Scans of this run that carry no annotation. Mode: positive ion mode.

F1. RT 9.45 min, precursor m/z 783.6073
783.612 100.0, 184.073 18.8, 724.499 2.9, 185.075 2.5, 600.501 2.3, 264.268 2.1, 503.499 1.4, 265.272 1.2, 578.520 1.0, 524.476 0.9

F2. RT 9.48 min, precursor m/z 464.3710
464.376 100.0, 74.098 88.7, 447.114 16.3, 223.077 11.5, 212.093 11.2, 447.405 10.9, 171.134 10.1, 447.128 8.1, 131.083 5.9, 431.109 5.3

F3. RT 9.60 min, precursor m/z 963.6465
963.648 100.0, 945.683 4.6, 795.610 2.5, 88.113 1.5, 945.734 1.4, 641.449 1.4, 835.653 1.2, 960.504 1.1, 928.780 1.1, 881.731 1.1

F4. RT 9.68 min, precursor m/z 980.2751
980.280 100.0, 898.693 23.1, 429.088 11.6, 822.663 11.3, 922.689 10.1, 503.109 9.2, 221.086 8.6, 355.071 6.0, 281.048 5.8, 359.027 5.7

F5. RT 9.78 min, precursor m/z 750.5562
750.557 100.0, 88.113 13.4, 467.409 3.5, 495.436 2.7, 649.540 2.5, 609.525 2.4, 522.458 2.2, 523.466 2.1, 732.710 1.8, 550.495 1.5

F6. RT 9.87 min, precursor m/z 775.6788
775.677 100.0, 495.440 11.1, 575.500 9.1, 493.425 6.5, 547.474 6.2, 184.073 6.2, 757.667 5.8, 519.437 5.5, 521.462 3.9, 603.531 2.4

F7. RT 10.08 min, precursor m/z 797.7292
797.730 100.0, 497.445 16.7, 524.466 16.4, 523.462 16.4, 495.438 13.3, 521.455 11.5, 580.526 11.4, 577.518 9.7, 496.445 9.4, 579.523 9.2

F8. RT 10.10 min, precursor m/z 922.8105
625.518 100.0, 905.758 84.6, 599.503 63.1, 623.503 38.7, 601.517 38.7, 627.534 27.5, 576.506 24.1, 577.510 22.0, 575.502 15.3, 649.512 10.9

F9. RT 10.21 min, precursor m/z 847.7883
574.491 100.0, 550.491 60.0, 552.506 53.2, 548.475 44.9, 573.488 43.5, 576.506 37.8, 602.523 37.2, 549.487 32.2, 551.502 29.7, 830.732 25.5

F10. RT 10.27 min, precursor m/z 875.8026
578.518 100.0, 576.502 90.6, 602.515 90.4, 601.510 84.0, 579.523 83.9, 858.752 79.2, 580.528 71.2, 577.511 65.2, 575.495 62.0, 600.504 26.9

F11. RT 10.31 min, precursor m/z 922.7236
577.518 100.0, 623.502 29.5, 649.518 28.3, 905.759 20.6, 601.517 20.3, 575.502 11.0, 311.236 7.7, 625.518 5.4, 627.535 5.1, 603.534 5.0

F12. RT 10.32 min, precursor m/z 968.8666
968.859 100.0, 88.112 16.9, 577.522 3.1, 649.517 1.0, 623.507 0.7, 601.523 0.7, 88.076 0.6

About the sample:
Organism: Homo sapiens
Study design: Serum lipidomics of patients with secondary progressive multiple sclerosis (SPMS) compared with benign multiple sclerosis (BMS). The aim is to find lipid biomarkers that distinguish SPMS from BMS. Pooled plasma, lipid standards and experiment pool runs serve as controls.
Preparation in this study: Serum lipid extraction.
Clinical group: benign multiple sclerosis
Method: LC-QTOF positive mode
Material: serum
Study: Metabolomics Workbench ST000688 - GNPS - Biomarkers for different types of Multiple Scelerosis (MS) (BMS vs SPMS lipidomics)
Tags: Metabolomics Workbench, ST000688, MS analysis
